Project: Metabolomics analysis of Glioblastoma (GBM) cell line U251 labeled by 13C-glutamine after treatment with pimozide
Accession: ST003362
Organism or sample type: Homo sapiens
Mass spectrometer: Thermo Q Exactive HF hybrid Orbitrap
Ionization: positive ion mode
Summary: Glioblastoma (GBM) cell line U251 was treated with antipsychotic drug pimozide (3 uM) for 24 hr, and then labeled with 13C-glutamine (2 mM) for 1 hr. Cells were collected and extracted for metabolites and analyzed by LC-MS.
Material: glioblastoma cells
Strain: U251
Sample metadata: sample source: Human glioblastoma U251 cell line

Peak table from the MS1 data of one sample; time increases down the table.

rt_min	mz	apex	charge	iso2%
21.02	424.362	7.8e5	-	-
21.02	275.257	8.4e5	1	-
21.03	341.265	6.2e5	1	-
21.03	363.309	2.6e5	1	-
21.03	425.366	1.9e5	-	-
21.04	74.096	3.0e5	-	-
21.07	242.247	5.1e5	1	-
21.08	74.060	2.0e5	-	-
21.10	402.321	1.7e5	1	-
21.11	74.060	1.9e5	-	-
21.13	74.096	3.3e5	-	-
21.14	654.330	2.6e5	1	-
21.15	323.174	1.8e5	1	-
21.16	350.325	3.9e5	1	-
21.16	333.299	3.0e5	1	-
21.18	311.294	3.5e5	1	-
21.18	333.275	1.8e5	1	-
21.18	328.320	1.6e5	1	-
21.29	306.299	2.4e5	1	-
21.31	311.255	4.7e5	-	-
21.31	289.273	3.5e5	1	-
21.46	391.283	2.8e5	1	-
21.46	413.265	1.6e5	1	-
21.46	420.331	4.8e5	1	4
21.47	425.286	1.7e5	-	-
21.49	74.096	3.2e5	-	-
21.52	74.096	3.4e5	-	-
21.52	74.060	2.1e5	-	-
21.54	344.226	3.7e5	1	-
21.54	432.279	3.2e5	1	-
21.54	409.270	2.9e5	1	-
21.54	550.629	2.4e5	1	-
21.54	476.306	2.2e5	1	-
21.54	416.373	1.6e5	1	16
21.54	763.601	7.5e5	1	12
21.54	300.201	2.7e5	-	-
21.54	95.517	2.1e5	-	-
21.55	88.112	2.2e5	-	-
21.56	256.263	1.5e5	1	-
21.59	270.279	4.2e5	1	-
21.65	88.112	2.1e5	-	-
21.69	554.174	7.9e5	1	36
21.69	371.100	1.8e5	1	-
21.72	74.096	3.2e5	1	-
21.73	226.180	5.0e5	1	-
21.73	228.195	2.6e5	1	-
21.73	408.307	2.6e5	1	-
21.73	461.328	1.8e5	-	-
21.74	537.535	2.1e5	1	-
21.74	74.096	3.2e5	-	-
21.78	413.323	7.5e5	1	4
21.79	74.096	2.9e5	-	-
21.88	228.195	4.0e5	1	-
21.88	226.180	3.2e5	1	-
21.88	244.190	2.5e5	1	-
21.88	408.307	2.1e5	1	-
21.90	74.096	3.1e5	-	-
21.90	88.112	2.4e5	-	-
21.90	74.060	2.0e5	-	-
21.90	536.165	4.2e5	-	-
21.90	610.181	2.2e5	-	-
21.93	537.166	2.1e5	-	-
21.93	538.164	1.6e5	-	-
21.94	284.294	2.1e5	1	-
21.95	345.151	1.9e5	1	-
21.95	332.295	1.5e5	-	-
21.95	74.096	3.1e5	-	-
21.98	452.394	1.6e5	1	-
21.98	408.367	1.8e5	1	-
21.98	364.341	2.2e5	1	-
21.99	329.156	1.7e5	-	-
22.04	384.346	1.9e5	1	-
22.04	406.328	1.5e5	1	-
22.06	338.341	2.7e5	1	-
22.06	680.476	2.2e5	1	-
22.06	663.451	1.6e5	1	13
22.11	107.967	1.1e6	-	-
22.11	82.945	1.0e6	-	-
22.11	243.941	9.6e5	-	-
22.11	284.909	6.7e5	-	-
22.11	230.938	6.5e5	-	-
22.11	326.876	6.3e5	-	-
22.11	110.096	5.1e5	-	-
22.11	88.112	4.9e5	-	-
22.11	123.091	4.7e5	-	-
22.11	379.916	3.5e5	-	-
22.11	165.113	3.2e5	-	-
22.11	311.928	3.1e5	-	-
22.11	192.138	3.1e5	-	-
22.11	86.096	2.5e5	-	-
22.11	114.066	2.1e5	-	-
22.11	286.906	1.8e5	-	-
22.11	215.125	1.8e5	-	-
22.11	137.059	1.7e5	-	-
22.11	168.138	1.6e5	-	-
22.11	128.107	1.6e5	-	-
22.11	109.076	1.5e5	-	-
22.11	208.133	1.5e5	-	-
22.11	96.044	1.5e5	-	-
22.11	216.099	1.5e5	-	-
